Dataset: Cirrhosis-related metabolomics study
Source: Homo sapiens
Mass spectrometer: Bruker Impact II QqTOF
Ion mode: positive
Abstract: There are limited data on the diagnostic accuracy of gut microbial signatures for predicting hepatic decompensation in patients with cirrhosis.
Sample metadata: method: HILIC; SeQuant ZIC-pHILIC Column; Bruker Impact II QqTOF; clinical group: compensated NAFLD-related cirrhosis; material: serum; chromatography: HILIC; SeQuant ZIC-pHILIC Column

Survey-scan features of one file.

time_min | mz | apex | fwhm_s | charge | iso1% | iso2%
5.46 | 897.622 | 1.3e3 | 27 | - | - | -
5.46 | 799.551 | 1.3e3 | 38 | 3 | 93 | -
5.46 | 835.585 | 1.3e3 | 33 | - | - | -
5.46 | 826.401 | 1.3e3 | 18 | - | - | -
5.46 | 792.050 | 1.3e3 | 33 | - | - | -
5.46 | 847.986 | 1.3e3 | 41 | - | - | -
5.46 | 848.186 | 1.3e3 | 27 | - | - | -
5.46 | 833.378 | 1.2e3 | 33 | - | - | -
5.46 | 723.506 | 1.2e3 | 35 | 2 | 92 | -
5.46 | 763.199 | 1.2e3 | 38 | 3 | 125 | -
5.46 | 775.370 | 1.2e3 | 41 | - | - | -
5.46 | 832.982 | 1.2e3 | 21 | - | - | -
5.46 | 836.578 | 1.2e3 | 35 | - | - | -
5.46 | 729.010 | 1.2e3 | 44 | - | - | -
5.46 | 775.201 | 1.1e3 | 30 | 3 | 149 | -
5.46 | 812.762 | 1.1e3 | 44 | - | - | -
5.46 | 740.515 | 1.1e3 | 29 | 3 | 130 | -
5.46 | 697.486 | 1.1e3 | 44 | - | - | -
5.46 | 772.707 | 1.1e3 | 27 | 3 | 89 | -
5.46 | 731.339 | 1.1e3 | 61 | - | - | -
5.46 | 862.397 | 1.1e3 | 27 | - | - | -
5.46 | 859.390 | 1.1e3 | 15 | - | - | -
5.46 | 801.889 | 1.1e3 | 26 | 2 | 101 | -
5.46 | 734.509 | 1.1e3 | 68 | - | - | -
5.46 | 750.694 | 1.0e3 | 27 | 3 | 132 | -
5.46 | 832.566 | 1.0e3 | 21 | - | - | -
5.46 | 880.007 | 1.0e3 | 32 | - | - | -
5.46 | 694.486 | 1.0e3 | 32 | - | - | -
5.46 | 874.405 | 1.0e3 | 21 | - | - | -
5.46 | 909.633 | 1.0e3 | 18 | - | - | -
5.46 | 865.005 | 9.9e2 | 15 | - | - | -
5.46 | 839.386 | 9.8e2 | 38 | - | - | -
5.46 | 797.223 | 9.7e2 | 39 | - | - | -
5.46 | 790.547 | 9.4e2 | 27 | - | - | -
5.46 | 763.359 | 9.3e2 | 15 | - | - | -
5.46 | 868.406 | 9.1e2 | 27 | - | - | -
5.46 | 707.492 | 8.7e2 | 38 | - | - | -
5.46 | 741.349 | 8.2e2 | 21 | - | - | -
5.46 | 791.555 | 8.1e2 | 35 | - | - | -
5.51 | 784.585 | 2.4e3 | 27 | 1 | 53 | -
